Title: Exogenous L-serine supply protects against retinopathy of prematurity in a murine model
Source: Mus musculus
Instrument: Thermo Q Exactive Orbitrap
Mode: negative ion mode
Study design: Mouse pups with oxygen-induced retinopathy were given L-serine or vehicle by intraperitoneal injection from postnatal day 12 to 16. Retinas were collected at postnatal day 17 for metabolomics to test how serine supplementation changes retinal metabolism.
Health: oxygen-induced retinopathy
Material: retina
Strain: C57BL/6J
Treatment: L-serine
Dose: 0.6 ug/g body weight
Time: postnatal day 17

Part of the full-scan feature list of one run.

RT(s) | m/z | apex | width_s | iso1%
41 | 133.0585 | 7.2e4 | 191 | -
41 | 160.0694 | 3.5e4 | 61 | -
41 | 282.1097 | 2.9e4 | 69 | -
41 | 250.0833 | 2.5e4 | 25 | -
41 | 163.0691 | 2.1e4 | 20 | -
41 | 174.0851 | 1.8e4 | 81 | -
41 | 184.0695 | 1.4e4 | 29 | -
41 | 271.1300 | 1.4e4 | 8 | -
41 | 117.9273 | 1.2e4 | 18 | -
43 | 218.1033 | 5.3e4 | 106 | -
43 | 134.0457 | 5.2e4 | 7 | -
43 | 269.1145 | 4.4e4 | 54 | -
43 | 240.0990 | 3.6e4 | 75 | -
43 | 336.8972 | 3.6e4 | 46 | -
43 | 107.0553 | 3.3e4 | 11 | -
43 | 226.1084 | 2.8e4 | 44 | -
43 | 78.3850 | 2.6e4 | 26 | -
43 | 195.0873 | 2.3e4 | 24 | -
43 | 162.0406 | 2.3e4 | 30 | -
43 | 265.1196 | 2.0e4 | 13 | -
43 | 217.8345 | 1.8e4 | 11 | -
43 | 205.0909 | 1.7e4 | 16 | -
43 | 629.2548 | 1.7e4 | 106 | -
43 | 242.0783 | 1.6e4 | 17 | -
43 | 273.1094 | 1.5e4 | 90 | -
43 | 91.0124 | 1.4e4 | 13 | -
43 | 906.1282 | 1.4e4 | 52 | -
43 | 78.3545 | 1.4e4 | 22 | -
43 | 201.0960 | 1.3e4 | 29 | -
43 | 308.1251 | 1.3e4 | 8 | -
43 | 247.0935 | 1.2e4 | 17 | -
44 | 137.0454 | 6.1e4 | 77 | -
44 | 84.7119 | 2.7e4 | 32 | -
44 | 152.0814 | 2.4e4 | 75 | -
44 | 258.9198 | 1.9e4 | 54 | -
44 | 221.8691 | 1.8e4 | 33 | -
44 | 574.9808 | 1.6e4 | 7 | -
44 | 254.2195 | 1.4e4 | 10 | -
44 | 108.0269 | 1.2e4 | 16 | -
45 | 206.0669 | 2.8e4 | 89 | -
45 | 256.0940 | 2.3e4 | 78 | -
45 | 279.1100 | 1.9e4 | 35 | -
45 | 353.9575 | 1.8e4 | 98 | -
45 | 291.1101 | 1.4e4 | 16 | -
47 | 135.9436 | 1.7e4 | 59 | -
47 | 85.0394 | 1.5e4 | 24 | -
47 | 100.6822 | 1.2e4 | 9 | -
48 | 69.9176 | 1.6e4 | 69 | -
48 | 178.9822 | 1.3e4 | 20 | -
49 | 134.0457 | 4.3e4 | 14 | -
49 | 94.9959 | 2.6e4 | 55 | -
50 | 162.0531 | 1.2e4 | 9 | -
52 | 199.0723 | 8.8e4 | 135 | -
52 | 227.0673 | 2.6e4 | 38 | -
52 | 199.0974 | 2.4e4 | 75 | -
52 | 201.0960 | 1.8e4 | 16 | -
52 | 277.0004 | 1.8e4 | 21 | -
52 | 105.0319 | 1.8e4 | 53 | -
53 | 117.0192 | 1.0e5 | 22 | -
53 | 186.0407 | 2.5e4 | 95 | -
53 | 202.1083 | 2.1e4 | 37 | -
53 | 78.3854 | 1.9e4 | 24 | -
53 | 462.3123 | 1.8e4 | 103 | -
53 | 129.0906 | 1.5e4 | 25 | -
53 | 276.0991 | 1.4e4 | 27 | -
53 | 185.0646 | 1.4e4 | 7 | -
53 | 191.1063 | 1.2e4 | 21 | -
54 | 177.0403 | 3.5e4 | 48 | -
54 | 154.0607 | 3.5e4 | 41 | -
54 | 149.0817 | 3.0e4 | 111 | -
54 | 190.0801 | 2.5e4 | 85 | -
54 | 271.0937 | 1.8e4 | 41 | -
54 | 258.1097 | 1.7e4 | 60 | -
54 | 166.0970 | 1.5e4 | 25 | -
54 | 216.0514 | 1.4e4 | 50 | -
54 | 238.0720 | 1.2e4 | 17 | -
56 | 205.0717 | 5.0e4 | 75 | -
56 | 134.0538 | 3.9e4 | 73 | -
56 | 178.0719 | 3.8e4 | 119 | -
56 | 121.0280 | 2.1e4 | 91 | -
56 | 259.0937 | 2.0e4 | 38 | -
56 | 111.0379 | 1.8e4 | 71 | -
56 | 134.9716 | 1.7e4 | 65 | -
56 | 180.0400 | 1.7e4 | 33 | -
56 | 156.0300 | 1.5e4 | 25 | -
56 | 150.0487 | 1.5e4 | 14 | -
56 | 195.0872 | 1.5e4 | 11 | -
56 | 209.0819 | 1.4e4 | 16 | -
56 | 194.0558 | 1.3e4 | 13 | -
56 | 153.0766 | 1.2e4 | 11 | -
57 | 243.0987 | 9.7e4 | 187 | -
57 | 155.0348 | 9.4e4 | 59 | -
57 | 147.0297 | 7.5e4 | 75 | -
57 | 188.0927 | 7.0e4 | 108 | -
57 | 237.0881 | 7.0e4 | 148 | -
57 | 166.0607 | 6.7e4 | 149 | -
57 | 242.1034 | 5.0e4 | 131 | -
57 | 131.0429 | 4.9e4 | 41 | -
57 | 213.0768 | 4.7e4 | 69 | -
57 | 122.0709 | 4.5e4 | 148 | -
57 | 197.0566 | 4.1e4 | 91 | -
57 | 93.0445 | 3.8e4 | 47 | -
57 | 231.0986 | 3.5e4 | 55 | -
57 | 187.0974 | 3.3e4 | 122 | -
57 | 222.0771 | 3.0e4 | 78 | -
57 | 186.0658 | 2.9e4 | 29 | -
57 | 230.0670 | 2.4e4 | 102 | -
57 | 192.0764 | 2.3e4 | 52 | -
57 | 190.0607 | 2.2e4 | 65 | -
57 | 254.1147 | 2.0e4 | 73 | -
57 | 192.0512 | 1.9e4 | 20 | -
57 | 226.0914 | 1.8e4 | 47 | -
57 | 294.1098 | 1.8e4 | 81 | -
57 | 238.1085 | 1.7e4 | 35 | -
57 | 92.0129 | 1.6e4 | 14 | -
57 | 167.0348 | 1.5e4 | 20 | -
57 | 154.0395 | 1.5e4 | 27 | -
57 | 145.0141 | 1.4e4 | 35 | -
57 | 293.1257 | 1.4e4 | 26 | -
57 | 91.0445 | 1.4e4 | 43 | -
57 | 132.0827 | 1.2e4 | 70 | -
57 | 290.1149 | 1.2e4 | 9 | -
58 | 108.0440 | 2.4e4 | 83 | -
58 | 217.0717 | 2.4e4 | 42 | -
58 | 83.0431 | 1.6e4 | 44 | -
58 | 258.0985 | 1.5e4 | 16 | -
60 | 134.0463 | 3.2e4 | 11 | -
60 | 173.0566 | 2.3e4 | 94 | -
61 | 241.0830 | 5.7e4 | 90 | -
61 | 107.0149 | 4.9e4 | 20 | -
61 | 123.0661 | 3.9e4 | 85 | -
61 | 137.0705 | 3.3e4 | 54 | -
61 | 238.0833 | 2.9e4 | 90 | -
61 | 212.0564 | 2.7e4 | 62 | -
61 | 160.0865 | 2.1e4 | 55 | -
61 | 211.0804 | 1.8e4 | 17 | -
61 | 99.0550 | 1.7e4 | 71 | -
61 | 139.0056 | 1.5e4 | 24 | -
61 | 285.1092 | 1.2e4 | 9 | -
62 | 227.1037 | 5.2e4 | 114 | -
62 | 121.9981 | 4.5e4 | 159 | -
62 | 217.0829 | 4.5e4 | 71 | -
62 | 144.0426 | 3.7e4 | 62 | -
62 | 226.0832 | 2.9e4 | 65 | -
62 | 131.0600 | 2.8e4 | 90 | -
62 | 241.1194 | 2.6e4 | 40 | -
62 | 221.8754 | 2.2e4 | 18 | -
62 | 256.1192 | 1.8e4 | 86 | -
62 | 129.0318 | 1.8e4 | 62 | -
62 | 121.0029 | 1.7e4 | 26 | -
62 | 157.3150 | 1.7e4 | 69 | -
62 | 227.0925 | 1.6e4 | 13 | -
62 | 91.0120 | 1.6e4 | 25 | -
62 | 215.0561 | 1.6e4 | 17 | -
62 | 271.1300 | 1.6e4 | 16 | -
62 | 183.0297 | 1.5e4 | 20 | -
64 | 108.0319 | 5.2e4 | 108 | -
64 | 264.0991 | 3.3e4 | 73 | -
64 | 214.1084 | 3.0e4 | 53 | -
64 | 299.1476 | 1.7e4 | 98 | -
64 | 183.0100 | 1.4e4 | 54 | -
64 | 219.0986 | 1.4e4 | 11 | -
64 | 215.0753 | 1.4e4 | 24 | -
64 | 305.1258 | 1.3e4 | 14 | -
65 | 244.1191 | 2.0e4 | 11 | -
65 | 254.0783 | 1.6e4 | 16 | -
65 | 247.0937 | 1.5e4 | 25 | -
65 | 313.1742 | 1.4e4 | 18 | -
66 | 145.0585 | 2.0e4 | 85 | -
66 | 209.0567 | 1.3e4 | 8 | -
66 | 197.0648 | 1.2e4 | 14 | -
66 | 251.9940 | 1.2e4 | 22 | -
69 | 151.0691 | 2.7e4 | 147 | -
69 | 215.8363 | 2.4e4 | 104 | -
69 | 217.0910 | 1.6e4 | 90 | -
69 | 93.0194 | 1.5e4 | 22 | -
70 | 221.8783 | 1.7e4 | 17 | -
70 | 204.9334 | 1.5e4 | 8 | -
70 | 115.5783 | 1.5e4 | 43 | -
70 | 309.1519 | 1.2e4 | 18 | -
70 | 257.0779 | 1.2e4 | 12 | -
71 | 189.0879 | 5.0e4 | 104 | -
71 | 77.9683 | 3.4e4 | 157 | -
71 | 69.9178 | 2.0e4 | 77 | -
71 | 100.6822 | 1.8e4 | 13 | -
71 | 198.0407 | 1.5e4 | 21 | -
71 | 280.1303 | 1.5e4 | 8 | -
71 | 574.9603 | 1.4e4 | 20 | -
71 | 291.1100 | 1.3e4 | 14 | -
71 | 684.2445 | 1.1e4 | 9 | -
73 | 78.3863 | 1.3e4 | 14 | -
74 | 296.1253 | 1.8e4 | 77 | -
74 | 196.9705 | 1.5e4 | 13 | -
74 | 134.8633 | 1.4e4 | 106 | -
75 | 150.0487 | 1.2e4 | 16 | -
75 | 238.0721 | 1.1e4 | 9 | -
77 | 83.0375 | 1.6e4 | 62 | -
78 | 167.0559 | 2.4e4 | 77 | -
78 | 94.9959 | 2.4e4 | 35 | -
78 | 284.1253 | 1.9e4 | 65 | -
